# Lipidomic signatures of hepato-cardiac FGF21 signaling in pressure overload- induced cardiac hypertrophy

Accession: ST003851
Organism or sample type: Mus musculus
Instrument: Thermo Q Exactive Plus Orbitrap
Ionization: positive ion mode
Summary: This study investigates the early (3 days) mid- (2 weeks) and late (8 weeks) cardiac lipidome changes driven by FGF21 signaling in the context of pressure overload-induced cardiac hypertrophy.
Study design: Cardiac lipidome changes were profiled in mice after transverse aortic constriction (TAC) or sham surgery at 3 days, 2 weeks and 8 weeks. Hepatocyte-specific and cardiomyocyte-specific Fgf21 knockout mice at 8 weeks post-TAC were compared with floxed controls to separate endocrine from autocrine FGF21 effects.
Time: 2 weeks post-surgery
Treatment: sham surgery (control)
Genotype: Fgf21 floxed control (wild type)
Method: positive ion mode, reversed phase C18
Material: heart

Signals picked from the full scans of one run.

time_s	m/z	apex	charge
39	372.274	1.6e5	-
39	156.149	1.6e5	-
39	223.169	1.2e5	-
39	382.258	1.1e5	-
39	253.179	1.1e5	-
39	237.148	9.4e4	-
39	239.164	8.4e4	-
41	228.195	1.2e6	-
41	384.274	5.8e5	-
41	360.274	4.8e5	-
41	329.005	2.1e5	-
41	330.263	2.0e5	-
41	362.305	1.7e5	-
41	414.285	1.6e5	-
41	314.268	9.5e4	-
41	430.316	7.9e4	-
41	378.300	7.3e4	-
43	342.263	1.5e6	-
43	386.290	8.3e5	-
43	495.343	8.1e5	-
43	362.268	6.2e5	-
43	392.279	2.5e5	-
43	314.196	2.3e5	-
43	386.253	2.2e5	-
43	171.138	1.6e5	-
43	502.316	1.6e5	-
43	442.352	1.4e5	-
43	434.274	8.6e4	-
43	241.246	7.9e4	-
43	620.080	7.6e4	-
45	328.299	3.5e5	-
45	573.367	2.5e5	3
45	356.279	2.2e5	-
45	209.153	1.9e5	-
45	476.320	1.5e5	-
45	476.068	1.1e5	2
45	430.279	8.2e4	-
45	269.211	7.5e4	-
45	197.201	7.0e4	-
47	438.321	1.2e6	1
47	348.325	1.2e6	1
47	288.289	1.1e6	-
47	634.421	1.6e5	3
47	316.284	1.2e5	-
47	364.320	9.7e4	-
49	214.253	3.4e5	-
49	244.263	3.3e5	-
49	400.269	2.9e5	-
49	360.310	1.8e5	-
49	297.242	9.8e4	-
49	233.149	7.1e4	-
50	358.295	6.1e5	-
50	454.389	3.4e5	1
50	302.215	2.6e5	-
50	295.226	1.2e5	-
50	501.408	1.1e5	-
51	408.346	1.2e6	-
51	388.212	7.9e5	-
51	321.242	7.7e5	-
51	163.075	7.7e5	-
51	422.362	6.7e5	-
51	420.310	6.2e5	1
51	542.324	6.1e5	-
51	312.289	4.9e5	-
51	382.295	4.9e5	-
51	326.284	4.0e5	-
51	319.226	3.8e5	-
51	230.247	3.5e5	-
51	366.300	3.0e5	-
51	303.232	2.8e5	-
51	563.364	2.4e5	-
51	424.341	2.3e5	-
51	304.285	1.9e5	-
51	256.263	1.5e5	-
51	294.242	1.4e5	-
51	272.258	1.2e5	-
51	406.331	1.2e5	-
51	364.284	1.1e5	-
51	380.315	9.6e4	-
51	318.315	9.5e4	-
52	578.039	1.1e6	3
52	866.555	6.1e5	2
52	433.781	3.0e5	2
52	434.032	2.8e5	-
52	456.334	2.5e5	-
52	402.320	1.9e5	-
52	748.541	1.5e5	-
52	277.179	1.2e5	-
52	667.760	1.0e5	-
54	446.326	1.6e6	-
54	436.305	4.0e5	-
54	518.324	4.0e5	-
54	660.489	2.4e5	-
54	704.515	1.6e5	-
54	515.424	9.6e4	-
56	399.250	1.7e6	1
56	374.341	1.4e6	1
56	486.355	1.3e6	-
56	500.370	6.3e5	-
56	572.436	3.6e5	-
